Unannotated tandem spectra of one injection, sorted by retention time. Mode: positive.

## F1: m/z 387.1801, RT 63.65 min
top (> 50 %) | 369.238
high (20–50 %) | 337.212 / 355.223
low (≤ 5 %) | 281.102 / 368.389 / 369.079

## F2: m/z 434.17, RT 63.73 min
top (> 50 %) | 297.082 / 389.112
high (20–50 %) | 389.186
mid (5–20 %) | 149.045 / 371.101 / 388.183 / 416.309
low (≤ 5 %) | 167.055 / 286.062 / 314.731 / 358.825 / 371.225 / 389.324 / 417.889

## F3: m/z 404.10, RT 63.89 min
top (> 50 %) | 341.250
high (20–50 %) | 388.115
mid (5–20 %) | 283.263 / 284.267 / 344.308 / 346.211 / 359.060 / 359.260 / 367.327 / 371.244 / 373.091 / 385.338 / 386.322 / 389.119

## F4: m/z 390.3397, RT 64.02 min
top (> 50 %) | 327.253
mid (5–20 %) | 318.216 / 336.326 / 345.264 / 354.336 / 372.247 / 372.303
low (≤ 5 %) | 172.206 / 183.843 / 219.078 / 279.152 / 358.250 / 372.228 / 375.248

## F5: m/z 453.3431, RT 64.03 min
top (> 50 %) | 435.333 / 436.336
high (20–50 %) | 209.165 / 336.228
mid (5–20 %) | 210.149 / 210.168 / 226.191 / 337.231 / 417.322 / 453.344
low (≤ 5 %) | 227.195 / 326.280 / 343.307 / 418.326

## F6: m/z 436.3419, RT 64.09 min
top (> 50 %) | 226.191 / 336.228 / 337.232
high (20–50 %) | 417.322 / 418.326
mid (5–20 %) | 209.165 / 210.149 / 210.168 / 227.195 / 391.284 / 391.343
low (≤ 5 %) | 211.152 / 335.244 / 436.337

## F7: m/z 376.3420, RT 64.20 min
top (> 50 %) | 349.082
mid (5–20 %) | 321.051 / 331.071 / 358.251
low (≤ 5 %) | 302.196 / 311.294 / 368.352

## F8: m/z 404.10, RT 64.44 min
top (> 50 %) | 284.266 / 341.251
mid (5–20 %) | 283.264 / 285.270 / 292.211 / 323.241 / 344.308 / 359.059 / 359.258 / 371.245 / 386.320 / 388.115
low (≤ 5 %) | 251.107 / 390.903

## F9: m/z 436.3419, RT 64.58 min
top (> 50 %) | 392.288
mid (5–20 %) | 226.192 / 337.231 / 338.234 / 349.259 / 391.283 / 419.330
low (≤ 5 %) | 158.843 / 199.051 / 238.733 / 240.092 / 339.999 / 341.829 / 400.769

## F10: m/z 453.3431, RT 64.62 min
top (> 50 %) | 435.333 / 436.336
high (20–50 %) | 209.165 / 336.228
mid (5–20 %) | 210.149 / 210.168 / 226.191 / 337.231 / 453.344
low (≤ 5 %) | 227.195 / 326.280 / 343.307 / 417.322 / 418.326

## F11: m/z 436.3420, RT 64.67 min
top (> 50 %) | 336.228 / 337.232 / 391.285
high (20–50 %) | 209.165 / 226.191 / 417.322 / 418.326
mid (5–20 %) | 210.149 / 227.195 / 373.274 / 391.344
low (≤ 5 %) | 210.168 / 335.244 / 436.338

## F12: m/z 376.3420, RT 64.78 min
top (> 50 %) | 349.082
mid (5–20 %) | 321.051 / 331.071
low (≤ 5 %) | 302.196 / 358.251

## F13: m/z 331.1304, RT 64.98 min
top (> 50 %) | 175.015 / 275.068
high (20–50 %) | 231.078
mid (5–20 %) | 181.026 / 227.047 / 243.004 / 303.076
low (≤ 5 %) | 202.050 / 232.040 / 233.128

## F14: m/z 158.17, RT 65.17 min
top (> 50 %) | 140.107
high (20–50 %) | 114.091
mid (5–20 %) | 113.060
low (≤ 5 %) | 141.139

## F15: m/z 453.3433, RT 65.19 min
top (> 50 %) | 435.333 / 436.336
high (20–50 %) | 209.165
mid (5–20 %) | 210.149 / 226.191 / 336.228 / 337.231
low (≤ 5 %) | 210.168 / 417.322 / 453.344

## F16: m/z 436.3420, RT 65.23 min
top (> 50 %) | 392.288
high (20–50 %) | 337.233 / 338.235
mid (5–20 %) | 119.878 / 152.028 / 226.191 / 227.195 / 304.994 / 352.904 / 367.075 / 410.345 / 419.328 / 419.940 / 436.339

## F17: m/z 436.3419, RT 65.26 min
top (> 50 %) | 336.228 / 337.232 / 391.284
high (20–50 %) | 209.165 / 226.191 / 227.195 / 417.322 / 418.326
mid (5–20 %) | 210.149 / 210.168 / 391.342
low (≤ 5 %) | 211.152 / 347.415 / 367.089

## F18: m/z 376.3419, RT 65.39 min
top (> 50 %) | 349.082
mid (5–20 %) | 321.051 / 331.071 / 358.250
low (≤ 5 %) | 303.040

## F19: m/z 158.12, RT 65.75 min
top (> 50 %) | 140.107
high (20–50 %) | 114.091
mid (5–20 %) | 113.060
low (≤ 5 %) | 72.081 / 112.112 / 141.139

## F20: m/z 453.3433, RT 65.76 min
top (> 50 %) | 435.333 / 436.336
high (20–50 %) | 209.165
mid (5–20 %) | 210.149 / 210.168 / 226.191 / 336.228 / 337.232 / 453.343
low (≤ 5 %) | 228.159 / 417.322 / 418.326

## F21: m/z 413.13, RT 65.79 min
top (> 50 %) | 368.077
mid (5–20 %) | 395.066 / 395.124

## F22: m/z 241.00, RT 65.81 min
top (> 50 %) | 222.993 / 223.977
high (20–50 %) | 241.004
low (≤ 5 %) | 153.027 / 238.988

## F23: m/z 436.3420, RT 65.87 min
top (> 50 %) | 226.191 / 336.228 / 337.232
high (20–50 %) | 209.165 / 210.149 / 227.195 / 391.284 / 417.322 / 418.326
mid (5–20 %) | 210.168 / 211.153 / 228.160 / 337.973
low (≤ 5 %) | 391.200

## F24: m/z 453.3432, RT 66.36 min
top (> 50 %) | 435.333 / 436.336
high (20–50 %) | 209.165
mid (5–20 %) | 210.168 / 226.191 / 336.228 / 337.232
low (≤ 5 %) | 210.149 / 417.323 / 418.326 / 453.343

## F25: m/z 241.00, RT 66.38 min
top (> 50 %) | 222.993 / 223.977
high (20–50 %) | 241.004
mid (5–20 %) | 153.027
low (≤ 5 %) | 181.034 / 238.972 / 238.987

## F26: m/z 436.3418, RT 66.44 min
top (> 50 %) | 337.232
high (20–50 %) | 226.191 / 227.195 / 336.228 / 391.285 / 418.326
mid (5–20 %) | 209.165 / 210.149 / 210.168 / 211.152 / 391.203 / 417.320
low (≤ 5 %) | 346.986 / 418.062

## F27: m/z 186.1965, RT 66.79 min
top (> 50 %) | 115.123 / 169.170
high (20–50 %) | 141.139
mid (5–20 %) | 98.096 / 100.112 / 136.005 / 142.142 / 143.154
low (≤ 5 %) | 72.081 / 86.084 / 87.066 / 114.019 / 126.939 / 144.993

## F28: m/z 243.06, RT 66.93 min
top (> 50 %) | 187.038 / 197.058 / 225.065
high (20–50 %) | 169.027 / 197.033
mid (5–20 %) | 215.069 / 224.993 / 225.977 / 238.972
low (≤ 5 %) | 136.005 / 154.004 / 197.961

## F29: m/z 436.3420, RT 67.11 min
top (> 50 %) | 337.232
high (20–50 %) | 226.191 / 227.195 / 336.228 / 391.285 / 418.326
mid (5–20 %) | 136.006 / 209.165 / 210.149 / 210.169 / 211.152 / 389.853 / 391.203 / 436.336

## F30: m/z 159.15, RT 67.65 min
top (> 50 %) | 115.123
high (20–50 %) | 141.110
mid (5–20 %) | 96.961 / 114.971 / 115.095 / 142.123
low (≤ 5 %) | 113.059 / 114.091 / 116.107 / 120.024 / 124.967 / 136.006 / 140.107

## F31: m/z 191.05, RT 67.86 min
top (> 50 %) | 129.959 / 144.982 / 145.990
high (20–50 %) | 116.987 / 175.049
mid (5–20 %) | 98.977 / 119.003 / 145.027 / 146.998 / 162.956 / 162.993 / 163.038 / 164.000 / 175.964

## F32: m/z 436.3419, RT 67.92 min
top (> 50 %) | 337.231 / 391.284
high (20–50 %) | 336.229
mid (5–20 %) | 117.995 / 120.023 / 209.165 / 210.169 / 226.191 / 227.195 / 337.975 / 389.852 / 390.031 / 391.202 / 418.325

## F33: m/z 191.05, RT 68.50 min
top (> 50 %) | 129.959 / 144.982 / 145.990
high (20–50 %) | 116.987 / 175.049
mid (5–20 %) | 98.976 / 119.003 / 146.998 / 162.956 / 162.993 / 164.000 / 175.964
low (≤ 5 %) | 126.972 / 145.027

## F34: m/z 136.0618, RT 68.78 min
top (> 50 %) | 117.935
high (20–50 %) | 107.950
mid (5–20 %) | 54.980 / 87.103 / 93.989 / 95.083 / 105.893 / 108.044 / 109.070 / 120.024 / 127.149
low (≤ 5 %) | 91.991

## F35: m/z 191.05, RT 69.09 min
top (> 50 %) | 129.959 / 144.982 / 145.990
high (20–50 %) | 116.987
mid (5–20 %) | 98.976 / 119.003 / 146.998 / 162.956 / 162.993 / 175.049 / 175.964
low (≤ 5 %) | 120.024 / 126.972 / 164.001

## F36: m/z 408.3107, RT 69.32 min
top (> 50 %) | 390.911
high (20–50 %) | 363.253
mid (5–20 %) | 120.024 / 134.029 / 142.982 / 251.048 / 269.102 / 318.792 / 321.118 / 322.124 / 322.150 / 361.858 / 389.805 / 392.408

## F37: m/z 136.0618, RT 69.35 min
top (> 50 %) | 117.935
high (20–50 %) | 120.024
mid (5–20 %) | 107.950 / 116.997
low (≤ 5 %) | 67.053 / 88.026 / 95.049 / 105.998

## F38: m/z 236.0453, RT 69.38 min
top (> 50 %) | 124.039
mid (5–20 %) | 106.029 / 120.024 / 136.005 / 151.028 / 190.988 / 206.916 / 208.060
low (≤ 5 %) | 160.199 / 166.800 / 180.110 / 190.123 / 208.107 / 215.122

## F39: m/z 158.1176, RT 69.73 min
top (> 50 %) | 140.107
high (20–50 %) | 114.091
mid (5–20 %) | 113.060
low (≤ 5 %) | 72.081 / 106.992 / 116.976 / 141.139

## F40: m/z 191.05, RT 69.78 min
top (> 50 %) | 129.959 / 144.982 / 145.990
high (20–50 %) | 116.987 / 119.003
mid (5–20 %) | 98.976 / 146.998 / 162.956 / 162.993 / 175.049 / 175.964
low (≤ 5 %) | 100.992 / 126.971 / 126.982

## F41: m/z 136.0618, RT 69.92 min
top (> 50 %) | 117.935
mid (5–20 %) | 107.950 / 108.044
low (≤ 5 %) | 63.033 / 65.082 / 69.900 / 74.956 / 75.105 / 79.945 / 80.964 / 89.940 / 112.959 / 120.024 / 126.057

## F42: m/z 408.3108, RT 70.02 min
top (> 50 %) | 390.911
high (20–50 %) | 363.253
mid (5–20 %) | 120.024 / 136.005 / 189.933 / 191.795 / 204.826 / 251.047 / 318.792 / 339.206 / 345.852 / 361.859 / 363.983 / 389.804

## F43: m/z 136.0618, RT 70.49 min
top (> 50 %) | 117.935
mid (5–20 %) | 66.030 / 76.961 / 77.937 / 80.949 / 89.074 / 107.950 / 107.976 / 108.045 / 109.938 / 112.969 / 120.024 / 133.862

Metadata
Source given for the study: environmental samples
Mass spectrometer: LTQ Orbitrap Velos Pro
Treatment: DBNPA biocide
Setting: West Elk stream
Health: hydraulic fracturing unimpacted
Time: day 28
Material: stream water
Microcosm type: biotic
Project: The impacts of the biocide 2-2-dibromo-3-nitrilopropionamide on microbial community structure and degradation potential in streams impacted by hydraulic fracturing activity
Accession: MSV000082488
